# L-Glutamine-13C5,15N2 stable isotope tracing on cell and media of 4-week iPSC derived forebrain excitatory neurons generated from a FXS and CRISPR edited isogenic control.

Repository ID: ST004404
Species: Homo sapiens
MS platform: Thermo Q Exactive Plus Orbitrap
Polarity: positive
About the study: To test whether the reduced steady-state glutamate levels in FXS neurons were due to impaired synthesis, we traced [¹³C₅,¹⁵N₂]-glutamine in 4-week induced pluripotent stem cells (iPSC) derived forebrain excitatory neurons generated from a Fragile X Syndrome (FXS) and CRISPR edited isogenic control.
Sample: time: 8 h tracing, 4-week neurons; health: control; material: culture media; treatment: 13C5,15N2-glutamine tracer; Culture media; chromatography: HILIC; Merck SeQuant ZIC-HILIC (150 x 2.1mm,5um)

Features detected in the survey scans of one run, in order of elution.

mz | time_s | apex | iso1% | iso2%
313.108 | 744 | 7.0e4 | - | -
257.153 | 744 | 6.2e4 | - | -
139.061 | 744 | 4.5e4 | - | -
129.102 | 746 | 6.4e5 | - | -
665.129 | 746 | 4.9e5 | 24 | -
555.147 | 746 | 1.5e5 | - | -
268.177 | 746 | 1.5e5 | - | -
325.087 | 746 | 1.5e5 | - | -
130.050 | 746 | 1.5e5 | - | -
237.196 | 746 | 8.5e4 | - | -
126.128 | 746 | 8.3e4 | - | -
328.090 | 746 | 8.1e4 | - | -
401.050 | 746 | 7.3e4 | - | -
180.113 | 746 | 6.4e4 | - | -
565.167 | 746 | 6.1e4 | - | -
153.091 | 746 | 5.8e4 | - | -
186.149 | 746 | 5.3e4 | - | -
211.108 | 746 | 4.8e4 | - | -
86.061 | 747 | 3.9e5 | - | -
276.071 | 747 | 3.9e5 | - | -
286.056 | 747 | 3.2e5 | - | -
687.111 | 747 | 2.6e5 | - | -
327.094 | 747 | 2.3e5 | - | -
212.055 | 747 | 2.1e5 | - | -
258.061 | 747 | 2.1e5 | - | -
464.018 | 747 | 9.1e4 | - | -
347.069 | 747 | 8.6e4 | - | -
191.179 | 747 | 7.6e4 | - | -
280.169 | 747 | 6.6e4 | - | -
169.097 | 747 | 6.6e4 | - | -
154.061 | 747 | 6.2e4 | - | -
173.165 | 747 | 5.7e4 | - | -
248.187 | 747 | 5.7e4 | - | -
330.104 | 747 | 5.1e4 | - | -
75.094 | 747 | 5.0e4 | - | -
468.182 | 749 | 3.5e5 | - | -
326.091 | 749 | 1.3e5 | - | -
349.076 | 749 | 1.2e5 | - | -
122.060 | 749 | 6.5e4 | - | -
108.045 | 749 | 6.3e4 | - | -
148.110 | 750 | 1.6e5 | - | -
310.216 | 750 | 7.3e4 | - | -
195.088 | 750 | 6.4e4 | - | -
258.110 | 750 | 6.1e4 | - | -
191.103 | 751 | 6.4e5 | - | -
136.107 | 751 | 5.5e5 | - | -
173.129 | 751 | 1.4e5 | - | -
382.015 | 751 | 9.3e4 | - | -
212.105 | 751 | 7.0e4 | - | -
490.151 | 751 | 6.7e4 | - | -
688.113 | 751 | 4.8e4 | - | -
368.221 | 753 | 5.9e5 | 18 | -
141.077 | 753 | 7.7e4 | - | -
485.999 | 753 | 5.9e4 | - | -
267.059 | 753 | 5.4e4 | - | -
313.176 | 753 | 4.8e4 | - | -
129.102 | 754 | 7.5e5 | 8 | -
358.200 | 754 | 6.5e5 | 17 | -
89.098 | 754 | 3.2e5 | - | -
365.105 | 754 | 1.7e5 | - | -
210.109 | 754 | 1.1e5 | - | -
212.085 | 754 | 7.5e4 | - | -
187.098 | 754 | 6.1e4 | - | -
133.101 | 754 | 4.2e4 | - | -
174.149 | 754 | 3.9e4 | - | -
191.077 | 756 | 4.5e5 | - | -
169.094 | 756 | 2.4e5 | - | -
167.118 | 756 | 7.9e4 | - | -
271.143 | 756 | 7.6e4 | - | -
186.961 | 756 | 5.7e4 | - | -
206.067 | 756 | 5.6e4 | - | -
206.190 | 756 | 5.4e4 | - | -
170.081 | 756 | 4.0e4 | - | -
320.218 | 757 | 2.2e5 | 25 | -
250.051 | 757 | 2.1e5 | - | -
209.075 | 757 | 1.4e5 | - | -
233.124 | 757 | 1.2e5 | - | -
311.035 | 757 | 1.2e5 | - | -
177.113 | 757 | 8.2e4 | - | -
281.164 | 757 | 6.8e4 | - | -
112.040 | 757 | 6.6e4 | - | -
266.079 | 757 | 4.7e4 | - | -
260.072 | 759 | 1.1e5 | - | -
289.053 | 759 | 7.6e4 | - | -
289.041 | 759 | 7.0e4 | - | -
195.138 | 759 | 5.7e4 | - | -
249.067 | 760 | 7.8e4 | - | -
207.124 | 760 | 4.4e4 | - | -
189.114 | 760 | 4.1e4 | - | -
209.165 | 760 | 3.6e4 | - | -
86.061 | 761 | 3.9e5 | - | -
231.069 | 761 | 9.9e4 | - | -
192.175 | 761 | 5.1e4 | - | -
115.070 | 763 | 6.5e4 | - | -
162.113 | 763 | 6.2e4 | - | -
111.067 | 763 | 4.5e4 | - | -
145.934 | 763 | 4.0e4 | - | -
179.093 | 764 | 1.3e5 | - | -
163.033 | 764 | 5.5e4 | - | -
314.269 | 764 | 5.2e4 | - | -
123.117 | 764 | 5.0e4 | - | -
83.050 | 766 | 4.3e4 | - | -
127.123 | 766 | 4.1e4 | - | -
150.027 | 766 | 3.9e4 | - | -
183.975 | 767 | 1.4e5 | - | -
262.907 | 767 | 1.2e5 | - | -
340.884 | 767 | 4.7e4 | - | -
187.144 | 767 | 4.4e4 | - | -
194.154 | 767 | 4.0e4 | - | -
86.084 | 767 | 3.8e4 | - | -
203.007 | 769 | 2.5e5 | - | -
182.118 | 769 | 5.0e4 | - | -
300.984 | 769 | 4.3e4 | - | -
142.948 | 770 | 4.6e5 | - | -
107.071 | 770 | 4.5e4 | - | -
194.092 | 770 | 4.0e4 | - | -
141.091 | 772 | 4.8e4 | - | -
122.060 | 772 | 4.1e4 | - | -
429.279 | 772 | 4.0e4 | - | -
162.103 | 773 | 5.5e4 | - | -
126.075 | 773 | 5.0e4 | - | -
76.040 | 773 | 4.3e4 | - | -
400.244 | 774 | 5.9e4 | - | -
150.055 | 774 | 5.8e4 | - | -
235.180 | 774 | 5.5e4 | - | -
221.074 | 774 | 4.8e4 | - | -
272.186 | 774 | 4.7e4 | - | -
177.077 | 774 | 4.6e4 | - | -
173.092 | 774 | 4.4e4 | - | -
133.105 | 774 | 4.1e4 | - | -
166.123 | 776 | 6.3e4 | - | -
113.046 | 776 | 4.5e4 | - | -
150.078 | 776 | 4.4e4 | - | -
175.113 | 777 | 3.6e5 | - | -
238.115 | 777 | 1.3e5 | - | -
175.104 | 777 | 9.6e4 | - | -
157.109 | 777 | 9.5e4 | - | -
198.104 | 777 | 8.7e4 | - | -
114.103 | 777 | 6.2e4 | - | -
168.123 | 777 | 5.3e4 | - | -
300.891 | 777 | 4.9e4 | - | -
129.055 | 777 | 4.4e4 | - | -
159.096 | 777 | 3.7e4 | - | -
396.227 | 779 | 1.8e5 | - | -
349.230 | 779 | 1.2e5 | - | -
175.107 | 779 | 1.1e5 | - | -
392.226 | 779 | 7.3e4 | - | -
708.510 | 779 | 6.2e4 | - | -
188.128 | 779 | 6.0e4 | - | -
237.164 | 779 | 6.0e4 | - | -
215.158 | 779 | 5.6e4 | - | -
386.207 | 780 | 6.3e5 | - | -
219.083 | 780 | 3.5e5 | - | -
317.060 | 780 | 1.4e5 | - | -
164.093 | 780 | 1.0e5 | - | -
142.061 | 780 | 6.9e4 | - | -
143.118 | 780 | 6.2e4 | - | -
164.107 | 780 | 6.1e4 | - | -
130.098 | 782 | 6.9e5 | - | -
158.093 | 782 | 5.2e5 | - | -
219.109 | 782 | 4.1e5 | - | -
182.136 | 782 | 9.8e4 | - | -
125.090 | 782 | 5.6e4 | - | -
174.149 | 782 | 5.2e4 | - | -
212.212 | 782 | 4.3e4 | - | -
225.129 | 782 | 3.8e4 | - | -
180.136 | 783 | 3.0e5 | - | -
203.121 | 783 | 1.1e5 | - | -
213.075 | 783 | 9.7e4 | - | -
237.081 | 783 | 8.8e4 | - | -
254.092 | 783 | 8.0e4 | - | -
75.064 | 783 | 5.7e4 | - | -
314.269 | 783 | 5.0e4 | - | -
71.069 | 783 | 4.7e4 | - | -
175.132 | 784 | 1.1e5 | - | -
387.210 | 784 | 9.3e4 | - | -
286.310 | 784 | 6.9e4 | - | -
295.078 | 784 | 6.6e4 | - | -
113.060 | 784 | 5.2e4 | - | -
339.041 | 786 | 7.0e4 | - | -
179.090 | 786 | 6.8e4 | - | -
184.108 | 786 | 6.1e4 | - | -
286.958 | 786 | 6.0e4 | - | -
175.194 | 786 | 5.7e4 | - | -
89.055 | 786 | 4.4e4 | - | -
194.154 | 787 | 5.2e4 | - | -
182.118 | 787 | 5.2e4 | - | -
135.116 | 789 | 6.6e4 | - | -
127.123 | 789 | 5.3e4 | - | -
187.144 | 789 | 5.0e4 | - | -
195.113 | 789 | 4.9e4 | - | -
133.086 | 789 | 4.6e4 | - | -
145.934 | 789 | 4.4e4 | - | -
165.102 | 790 | 7.9e4 | - | -
113.091 | 790 | 7.5e4 | - | -
205.108 | 790 | 7.2e4 | - | -
116.082 | 790 | 6.3e4 | - | -
111.044 | 790 | 6.2e4 | - | -
178.108 | 790 | 5.2e4 | - | -
198.128 | 790 | 4.6e4 | - | -
232.169 | 790 | 3.8e4 | - | -
201.160 | 792 | 5.1e4 | - | -
171.077 | 792 | 5.0e4 | - | -
135.117 | 792 | 5.0e4 | - | -
154.990 | 792 | 4.4e4 | - | -
136.950 | 792 | 4.4e4 | - | -
141.091 | 792 | 3.9e4 | - | -
235.180 | 792 | 3.5e4 | - | -
154.098 | 793 | 2.0e5 | - | -
230.125 | 793 | 7.8e4 | - | -
188.092 | 793 | 5.8e4 | - | -
167.154 | 793 | 5.8e4 | - | -
99.075 | 793 | 4.9e4 | - | -
182.081 | 793 | 4.6e4 | - | -
191.179 | 793 | 4.6e4 | - | -
176.082 | 793 | 4.2e4 | - | -
212.165 | 793 | 4.1e4 | - | -
206.190 | 793 | 4.1e4 | - | -
189.113 | 796 | 7.0e4 | - | -
126.078 | 796 | 6.6e4 | - | -
128.144 | 796 | 6.2e4 | - | -
290.269 | 796 | 5.6e4 | - | -
174.088 | 796 | 4.3e4 | - | -
197.009 | 797 | 4.7e4 | - | -
212.128 | 797 | 4.3e4 | - | -
127.098 | 799 | 4.5e4 | - | -
220.925 | 800 | 2.0e5 | - | -
244.033 | 800 | 5.9e4 | - | -
309.227 | 800 | 4.9e4 | - | -
107.071 | 800 | 4.6e4 | - | -
136.112 | 800 | 4.3e4 | - | -
193.122 | 800 | 4.2e4 | - | -
133.105 | 802 | 5.6e4 | - | -
200.128 | 802 | 5.5e4 | - | -
151.035 | 802 | 5.2e4 | - | -
173.082 | 802 | 5.1e4 | - | -
154.061 | 802 | 4.8e4 | - | -
171.077 | 802 | 4.5e4 | - | -
215.158 | 802 | 4.4e4 | - | -
117.139 | 802 | 4.1e4 | - | -
188.129 | 803 | 5.6e4 | - | -
150.055 | 803 | 4.3e4 | - | -
217.191 | 803 | 3.5e4 | - | -
118.087 | 805 | 6.7e5 | - | -
124.041 | 805 | 2.0e5 | - | -
180.904 | 805 | 1.0e5 | - | -
78.956 | 805 | 4.9e4 | - | -
280.169 | 805 | 4.8e4 | - | -
181.122 | 805 | 4.5e4 | - | -
310.216 | 805 | 4.5e4 | - | -
221.017 | 805 | 4.4e4 | - | -
226.180 | 805 | 4.4e4 | - | -
159.100 | 805 | 4.2e4 | - | -
162.103 | 806 | 5.9e4 | - | -
88.073 | 806 | 5.1e4 | - | -
252.163 | 807 | 1.4e5 | - | -
280.984 | 807 | 6.4e4 | - | -
303.921 | 807 | 5.9e4 | - | -
126.075 | 807 | 5.9e4 | - | -
272.186 | 807 | 4.6e4 | - | -
207.124 | 807 | 3.4e4 | - | -
94.046 | 809 | 4.9e4 | - | -
212.165 | 809 | 4.6e4 | - | -
157.989 | 809 | 4.4e4 | - | -
150.027 | 810 | 4.9e4 | - | -
123.075 | 810 | 4.5e4 | - | -
166.065 | 812 | 1.9e5 | - | -
123.081 | 812 | 6.3e4 | - | -
340.268 | 812 | 5.3e4 | - | -
311.269 | 812 | 3.8e4 | - | -
217.950 | 813 | 8.7e4 | - | -
340.884 | 813 | 5.4e4 | - | -
113.046 | 813 | 4.9e4 | - | -
150.078 | 813 | 4.6e4 | - | -
155.093 | 815 | 8.2e4 | - | -
159.077 | 815 | 6.3e4 | - | -
204.923 | 815 | 5.5e4 | - | -
105.034 | 815 | 5.0e4 | - | -
180.077 | 815 | 4.7e4 | - | -
128.082 | 816 | 2.9e5 | - | -
314.269 | 816 | 4.9e4 | - | -
71.069 | 816 | 3.9e4 | - | -
242.999 | 817 | 7.1e4 | - | -
209.190 | 817 | 4.8e4 | - | -
198.128 | 817 | 4.7e4 | - | -
188.176 | 817 | 4.6e4 | - | -
192.138 | 817 | 4.5e4 | - | -
167.154 | 817 | 4.2e4 | - | -
192.102 | 817 | 3.9e4 | - | -
177.077 | 819 | 5.8e4 | - | -
383.217 | 820 | 6.9e4 | - | -
83.050 | 820 | 6.4e4 | - | -
158.922 | 820 | 6.0e4 | - | -
182.024 | 820 | 5.3e4 | - | -
200.237 | 820 | 5.2e4 | - | -
128.090 | 820 | 5.2e4 | - | -
112.040 | 822 | 5.4e4 | - | -
88.074 | 822 | 5.1e4 | - | -
239.932 | 823 | 5.8e4 | - | -
129.055 | 823 | 5.4e4 | - | -
97.065 | 823 | 5.2e4 | - | -
302.966 | 823 | 4.4e4 | - | -
195.974 | 823 | 4.2e4 | - | -
150.027 | 823 | 4.0e4 | - | -
213.149 | 823 | 4.0e4 | - | -
76.040 | 825 | 4.9e4 | - | -
160.116 | 825 | 4.8e4 | - | -
162.097 | 825 | 3.6e4 | - | -
150.055 | 826 | 4.7e4 | - | -
150.078 | 826 | 4.2e4 | - | -
160.181 | 828 | 5.2e4 | - | -
209.165 | 828 | 4.9e4 | - | -
194.154 | 828 | 4.3e4 | - | -
140.021 | 828 | 3.8e4 | - | -
389.345 | 828 | 3.6e4 | - | -
133.076 | 829 | 4.6e4 | - | -
226.180 | 829 | 4.3e4 | - | -
110.097 | 829 | 4.2e4 | - | -
221.074 | 830 | 5.0e4 | - | -
107.086 | 830 | 4.5e4 | - | -
209.103 | 830 | 3.7e4 | - | -
123.117 | 830 | 3.6e4 | - | -
201.973 | 832 | 1.5e5 | - | -
181.031 | 832 | 6.2e4 | - | -
181.122 | 832 | 4.5e4 | - | -
182.081 | 832 | 4.0e4 | - | -
134.081 | 832 | 3.8e4 | - | -
209.190 | 832 | 3.7e4 | - | -
284.889 | 833 | 5.4e4 | - | -
286.958 | 833 | 5.0e4 | - | -
96.064 | 833 | 4.7e4 | - | -
186.149 | 833 | 4.6e4 | - | -
182.118 | 833 | 4.5e4 | - | -
162.929 | 833 | 4.4e4 | - | -
107.071 | 833 | 4.4e4 | - | -
196.108 | 833 | 4.4e4 | - | -
209.154 | 833 | 4.3e4 | - | -
197.092 | 833 | 4.3e4 | - | -
220.119 | 833 | 4.0e4 | - | -
171.077 | 833 | 3.8e4 | - | -
260.072 | 835 | 5.5e4 | - | -
398.265 | 835 | 4.6e4 | - | -
358.234 | 835 | 4.3e4 | - | -
192.102 | 835 | 3.3e4 | - | -
212.212 | 836 | 4.3e4 | - | -
115.076 | 836 | 3.9e4 | - | -
133.105 | 838 | 4.5e4 | - | -
76.040 | 838 | 4.1e4 | - | -
211.108 | 839 | 4.2e4 | - | -
179.118 | 841 | 3.5e4 | - | -
186.222 | 841 | 3.3e4 | - | -
242.907 | 842 | 8.9e4 | - | -
150.066 | 842 | 8.1e4 | - | -
150.078 | 842 | 4.1e4 | - | -
123.117 | 842 | 3.8e4 | - | -
105.074 | 842 | 3.6e4 | - | -
122.007 | 843 | 1.7e5 | - | -
141.085 | 843 | 3.5e4 | - | -
145.108 | 845 | 2.2e5 | - | -
191.180 | 845 | 4.7e4 | - | -
117.139 | 846 | 4.7e4 | - | -
240.143 | 846 | 4.4e4 | - | -
71.069 | 846 | 4.1e4 | - | -
244.033 | 846 | 3.3e4 | - | -
200.165 | 848 | 4.9e4 | - | -
365.207 | 848 | 4.6e4 | - | -
313.176 | 849 | 5.0e4 | - | -
212.106 | 849 | 4.6e4 | - | -
203.184 | 849 | 4.5e4 | - | -
139.075 | 849 | 4.2e4 | - | -
200.237 | 849 | 4.1e4 | - | -
223.955 | 851 | 1.5e5 | - | -
154.061 | 851 | 6.5e4 | - | -
429.279 | 851 | 5.2e4 | - | -
133.101 | 851 | 5.1e4 | - | -
173.082 | 851 | 4.7e4 | - | -
143.118 | 851 | 4.6e4 | - | -
183.102 | 851 | 4.6e4 | - | -
192.138 | 851 | 4.6e4 | - | -
274.910 | 851 | 3.5e4 | - | -
137.065 | 852 | 5.2e4 | - | -
103.076 | 852 | 4.9e4 | - | -
398.265 | 852 | 3.8e4 | - | -
196.126 | 852 | 3.7e4 | - | -
290.269 | 853 | 5.9e4 | - | -
206.190 | 853 | 4.9e4 | - | -
150.027 | 853 | 4.7e4 | - | -
203.956 | 853 | 4.6e4 | - | -
101.035 | 855 | 7.4e4 | - | -
133.076 | 856 | 5.0e4 | - | -
234.149 | 856 | 4.5e4 | - | -
79.042 | 856 | 4.1e4 | - | -
163.033 | 858 | 6.6e4 | - | -
174.149 | 858 | 4.8e4 | - | -
340.268 | 858 | 4.7e4 | - | -
194.154 | 858 | 4.7e4 | - | -
235.181 | 858 | 4.4e4 | - | -
200.201 | 858 | 3.4e4 | - | -
165.077 | 859 | 8.3e4 | - | -
140.082 | 861 | 5.3e5 | - | -
